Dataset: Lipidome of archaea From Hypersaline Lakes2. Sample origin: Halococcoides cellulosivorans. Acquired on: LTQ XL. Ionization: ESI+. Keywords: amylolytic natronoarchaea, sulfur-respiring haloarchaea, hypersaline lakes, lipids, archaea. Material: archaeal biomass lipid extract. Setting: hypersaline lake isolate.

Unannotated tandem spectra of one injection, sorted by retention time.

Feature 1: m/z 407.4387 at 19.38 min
strong (>30%): 360.4329
weak (<5%): 362.3871

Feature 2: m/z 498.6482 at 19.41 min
strong (>30%): 481.3525
medium (5-30%): 482.4221 430.9662 362.9465 479.2735
weak (<5%): 254.2622 327.2965 483.4943

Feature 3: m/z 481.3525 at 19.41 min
strong (>30%): 327.2523 287.2495 133.0995 177.2061
medium (5-30%): 283.3345 393.4283 221.1768 437.5215 265.2595 328.3270

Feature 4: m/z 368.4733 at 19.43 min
strong (>30%): 351.3896 333.3557
medium (5-30%): 315.3223 111.1388 235.2922 207.2621 221.2394 165.1765 203.2098 83.0872

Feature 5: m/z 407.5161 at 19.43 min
strong (>30%): 360.4390
weak (<5%): 362.4372

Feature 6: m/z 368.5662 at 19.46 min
strong (>30%): 351.3415 333.4091
medium (5-30%): 125.1417 207.2505 193.2307 221.2655 179.2289
weak (<5%): 153.1389 139.1586 251.3183

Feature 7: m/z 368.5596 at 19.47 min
strong (>30%): 351.3762 333.3885 315.3636
medium (5-30%): 97.0868 235.2103 193.2363 207.2371 249.2991 139.1255 153.1988

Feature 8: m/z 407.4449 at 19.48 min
strong (>30%): 361.4173
medium (5-30%): 362.4343
weak (<5%): 389.2883 391.4205

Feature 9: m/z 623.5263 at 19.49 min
strong (>30%): 371.2653 341.2970 385.2918 535.5266 177.1508
medium (5-30%): 133.1614 265.1539 579.5383 221.1744 309.2376

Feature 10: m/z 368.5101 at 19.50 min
strong (>30%): 351.3775 333.3721
medium (5-30%): 315.3880 352.4330 97.1288 249.3100 207.1928 193.2169 235.2425 165.1425

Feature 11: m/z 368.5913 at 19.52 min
strong (>30%): 351.3734 350.4132 333.4020
medium (5-30%): 125.1172 352.3510 249.2730 263.3260
weak (<5%): 153.2022 163.1795 231.2712

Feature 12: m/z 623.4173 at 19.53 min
strong (>30%): 371.2945 385.2757 341.2942 535.4072 177.1308
medium (5-30%): 133.1639 579.5233 265.1989 221.1030 309.2430

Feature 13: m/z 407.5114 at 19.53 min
strong (>30%): 360.3693
medium (5-30%): 361.3710

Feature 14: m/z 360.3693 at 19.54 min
strong (>30%): 93.3235 317.3515

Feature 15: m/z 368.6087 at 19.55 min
strong (>30%): 351.3021 350.3795 333.3541
medium (5-30%): 193.2279 235.2755 179.2191 249.3084 207.1719 139.1470 165.1664

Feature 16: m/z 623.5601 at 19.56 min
strong (>30%): 371.2741 341.2757 385.3082 177.1545 535.5179
medium (5-30%): 579.4666 133.0822 265.2521 221.1281 309.1626

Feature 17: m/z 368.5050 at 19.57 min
strong (>30%): 351.3885 350.4187 333.3910
medium (5-30%): 235.2288 207.2258 203.1414 179.2218 217.2771 223.2384
weak (<5%): 189.2149

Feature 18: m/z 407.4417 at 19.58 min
strong (>30%): 360.3688
medium (5-30%): 361.3413

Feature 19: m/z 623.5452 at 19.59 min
strong (>30%): 371.3225 341.3099 385.3408 177.1536 535.4999
medium (5-30%): 579.5473 133.0582 265.2354 221.1327 309.2759

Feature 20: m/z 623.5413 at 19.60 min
strong (>30%): 371.2520 385.2191 341.2899 535.4461 177.2099
medium (5-30%): 579.5054 221.1292 265.2795 372.3139 353.2637

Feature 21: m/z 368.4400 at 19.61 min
strong (>30%): 351.4348 350.3459 333.3943
medium (5-30%): 125.1388 249.1967 235.2567 221.2744 179.1503
weak (<5%): 175.1307 181.2132

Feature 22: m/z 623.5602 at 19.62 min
strong (>30%): 371.2939 341.2277 385.2115 535.4566 177.1050
medium (5-30%): 579.5699 265.2057 221.0898 309.2314 372.2473

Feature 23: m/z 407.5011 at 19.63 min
strong (>30%): 360.3835
medium (5-30%): 361.3887

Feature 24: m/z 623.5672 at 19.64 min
strong (>30%): 371.2530 341.2405 385.2545 177.0934 535.5453
medium (5-30%): 133.0548 221.1822 579.5689 265.1610 309.2218

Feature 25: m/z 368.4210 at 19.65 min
strong (>30%): 333.4124
medium (5-30%): 193.2436 125.0878 235.2684 249.3154 251.2570
weak (<5%): 223.2408 151.1706 149.1815 237.2733

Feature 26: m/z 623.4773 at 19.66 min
strong (>30%): 371.2346 385.2703 341.2628 535.4841 177.1672
medium (5-30%): 133.0732 579.5203 221.1436 309.2820 265.2085

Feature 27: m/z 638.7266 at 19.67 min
strong (>30%): 623.5157
medium (5-30%): 621.4587 622.8347
weak (<5%): 371.2487 385.4038 341.3614

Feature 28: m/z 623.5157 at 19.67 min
strong (>30%): 371.3382 385.3101 341.2676 177.1589 579.6597 133.1721
medium (5-30%): 265.2943 535.6781 221.1503 309.2765

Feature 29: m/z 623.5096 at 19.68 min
strong (>30%): 371.3477 385.2515 341.2955 177.2090
medium (5-30%): 535.4833 265.2422 579.5688 221.2545 309.2350 372.3958

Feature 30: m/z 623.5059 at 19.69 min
strong (>30%): 371.3789 341.4033 385.4160 177.1685 535.4866
medium (5-30%): 133.1767 579.6460 265.2050 221.1905 339.2879
